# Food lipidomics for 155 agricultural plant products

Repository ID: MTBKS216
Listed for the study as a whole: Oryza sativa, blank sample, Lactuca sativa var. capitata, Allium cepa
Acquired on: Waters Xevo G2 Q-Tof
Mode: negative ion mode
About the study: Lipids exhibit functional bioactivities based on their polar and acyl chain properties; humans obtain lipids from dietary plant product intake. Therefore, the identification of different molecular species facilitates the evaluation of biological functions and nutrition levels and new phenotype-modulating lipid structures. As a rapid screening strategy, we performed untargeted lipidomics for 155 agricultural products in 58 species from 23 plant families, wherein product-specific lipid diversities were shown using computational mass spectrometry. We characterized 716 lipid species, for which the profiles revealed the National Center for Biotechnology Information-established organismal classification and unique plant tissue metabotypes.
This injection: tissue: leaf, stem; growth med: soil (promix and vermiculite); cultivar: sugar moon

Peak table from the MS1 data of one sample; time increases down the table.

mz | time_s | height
144.8825 | 437 | 3.6e2
1445.9505 | 437 | 4.4e2
695.4727 | 437 | 3.4e2
756.4398 | 437 | 2.4e2
694.4571 | 437 | 2.1e2
136.0499 | 437 | 2.0e2
941.7412 | 438 | 3.3e2
689.5811 | 438 | 2.4e2
1448.9930 | 438 | 2.0e2
162.8400 | 438 | 1.9e2
111.0189 | 438 | 5.5e2
121.0406 | 438 | 2.0e2
1397.9607 | 438 | 1.9e2
671.4695 | 438 | 6.5e2
159.9771 | 438 | 4.4e2
148.0510 | 438 | 2.2e2
160.8919 | 438 | 2.1e2
937.5422 | 439 | 2.5e2
732.4485 | 439 | 2.1e2
1423.9536 | 439 | 5.2e2
142.8840 | 439 | 5.2e2
1449.9607 | 439 | 4.6e2
322.7172 | 439 | 3.6e2
672.4709 | 440 | 3.2e2
134.0351 | 440 | 2.2e2
1447.9413 | 440 | 4.0e2
146.9628 | 440 | 2.0e2
144.8795 | 440 | 3.7e2
221.8407 | 440 | 2.8e2
199.8078 | 440 | 3.3e2
134.8948 | 441 | 3.5e2
668.3594 | 441 | 2.8e2
1423.9750 | 441 | 2.6e2
430.6207 | 441 | 2.1e2
692.4418 | 441 | 2.8e2
204.9355 | 441 | 2.2e2
543.4929 | 441 | 2.6e2
671.4600 | 442 | 6.2e2
670.4600 | 442 | 5.5e2
693.4521 | 442 | 6.3e2
123.0533 | 442 | 2.0e2
1451.0050 | 443 | 3.4e2
187.9403 | 443 | 2.5e2
696.4762 | 443 | 2.3e2
160.8380 | 444 | 2.4e2
952.5139 | 444 | 2.2e2
121.0355 | 445 | 3.0e2
122.0350 | 445 | 2.8e2
941.7373 | 446 | 3.6e2
146.9668 | 446 | 3.1e2
124.0532 | 446 | 1.9e2
299.2016 | 446 | 6.7e2
1447.9765 | 446 | 2.7e2
122.0386 | 446 | 2.3e2
189.8628 | 446 | 2.2e2
691.4295 | 446 | 4.7e2
953.5216 | 447 | 3.8e2
322.7154 | 447 | 3.0e2
941.7473 | 447 | 2.6e2
102.9341 | 447 | 2.4e2
696.4786 | 447 | 2.0e2
199.8054 | 447 | 5.9e2
693.4513 | 448 | 7.2e2
127.0520 | 448 | 2.0e2
144.8818 | 448 | 3.9e2
1448.9809 | 448 | 2.2e2
939.5325 | 448 | 1.9e2
134.0351 | 449 | 3.0e2
110.0371 | 449 | 3.0e2
199.7977 | 449 | 3.0e2
1450.9759 | 449 | 2.9e2
107.0254 | 449 | 2.0e2
671.4596 | 449 | 6.7e2
243.8973 | 449 | 4.7e2
951.5226 | 449 | 2.3e2
150.0672 | 449 | 2.2e2
121.0407 | 449 | 2.1e2
672.4779 | 449 | 2.5e2
159.9802 | 450 | 2.6e2
144.8762 | 450 | 2.5e2
670.4577 | 450 | 4.2e2
125.0326 | 450 | 3.9e2
937.5353 | 450 | 4.8e2
136.0502 | 450 | 2.9e2
320.7155 | 450 | 2.9e2
148.0498 | 450 | 2.0e2
116.9252 | 450 | 2.7e2
692.4497 | 450 | 2.5e2
1447.9650 | 450 | 2.5e2
299.2024 | 451 | 5.9e2
219.8471 | 451 | 4.8e2
157.9300 | 451 | 2.9e2
671.4695 | 451 | 6.2e2
123.0554 | 451 | 3.0e2
952.5165 | 451 | 2.6e2
694.4527 | 452 | 3.4e2
182.8350 | 452 | 4.1e2
691.4302 | 452 | 3.7e2
159.9759 | 452 | 2.7e2
124.0507 | 452 | 2.0e2
605.5912 | 452 | 2.6e2
933.7298 | 452 | 2.2e2
734.5993 | 452 | 1.9e2
943.7622 | 452 | 6.6e2
257.8162 | 452 | 3.3e2
692.4356 | 452 | 2.7e2
693.4578 | 453 | 5.4e2
142.8828 | 453 | 3.2e2
137.0343 | 453 | 2.2e2
732.4518 | 453 | 2.3e2
677.6471 | 453 | 4.5e2
221.8431 | 453 | 3.8e2
106.0402 | 453 | 3.2e2
670.4470 | 454 | 5.0e2
142.8795 | 454 | 4.3e2
672.4730 | 454 | 2.8e2
221.8407 | 454 | 2.4e2
146.9634 | 454 | 3.0e2
127.0518 | 454 | 2.8e2
944.7601 | 454 | 5.7e2
101.9329 | 454 | 4.2e2
692.4423 | 454 | 3.1e2
937.5639 | 454 | 3.1e2
1445.9516 | 454 | 2.9e2
754.4238 | 454 | 2.1e2
134.8965 | 454 | 2.0e2
106.0402 | 455 | 3.2e2
695.4733 | 455 | 4.2e2
324.7117 | 455 | 3.8e2
953.5170 | 455 | 2.9e2
320.7169 | 456 | 4.0e2
123.0536 | 456 | 3.8e2
952.5261 | 456 | 2.2e2
691.4276 | 456 | 5.2e2
300.2018 | 456 | 2.1e2
937.5476 | 456 | 6.6e2
146.8745 | 456 | 2.7e2
257.8214 | 457 | 2.5e2
938.5288 | 457 | 5.3e2
672.4634 | 457 | 3.6e2
142.8847 | 457 | 2.8e2
938.5462 | 457 | 4.4e2
673.4675 | 457 | 2.6e2
1426.9858 | 457 | 2.0e2
1421.9560 | 457 | 2.0e2
299.2018 | 457 | 6.2e2
219.8443 | 457 | 5.0e2
955.7490 | 457 | 2.5e2
1445.9286 | 457 | 2.4e2
221.8457 | 458 | 3.6e2
123.0514 | 458 | 3.4e2
1449.9661 | 458 | 1.9e2
1452.9926 | 458 | 2.7e2
134.0381 | 458 | 2.7e2
1524.1601 | 458 | 2.1e2
698.4894 | 458 | 1.9e2
322.7187 | 459 | 5.0e2
819.5392 | 459 | 2.3e2
134.8963 | 459 | 2.3e2
732.4509 | 459 | 3.9e2
692.4393 | 459 | 4.2e2
951.5078 | 459 | 3.6e2
1287.9751 | 459 | 3.0e2
257.8179 | 459 | 2.7e2
320.7216 | 460 | 2.3e2
101.9327 | 460 | 2.2e2
1445.9312 | 460 | 2.0e2
939.5322 | 460 | 4.4e2
137.0380 | 460 | 3.1e2
951.5245 | 460 | 4.0e2
697.4772 | 460 | 3.2e2
756.4355 | 460 | 2.3e2
136.0548 | 461 | 2.3e2
952.4976 | 461 | 3.1e2
824.5337 | 461 | 1.9e2
199.8069 | 462 | 4.9e2
142.8821 | 462 | 2.8e2
148.0515 | 462 | 2.7e2
1447.9912 | 462 | 2.2e2
159.9771 | 462 | 2.1e2
180.8415 | 462 | 7.2e2
754.4362 | 462 | 2.1e2
673.4790 | 462 | 1.9e2
257.8224 | 463 | 3.0e2
969.7862 | 463 | 3.0e2
322.7094 | 463 | 2.5e2
697.4911 | 463 | 2.0e2
953.5229 | 463 | 2.0e2
734.4513 | 463 | 2.7e2
139.0501 | 463 | 2.3e2
219.8450 | 464 | 4.8e2
123.0541 | 464 | 2.3e2
959.7464 | 464 | 2.1e2
669.4588 | 464 | 5.5e2
322.7199 | 464 | 1.9e2
106.0423 | 464 | 2.9e2
127.0516 | 464 | 1.9e2
134.0375 | 465 | 2.7e2
693.4480 | 465 | 5.3e2
199.8075 | 465 | 4.6e2
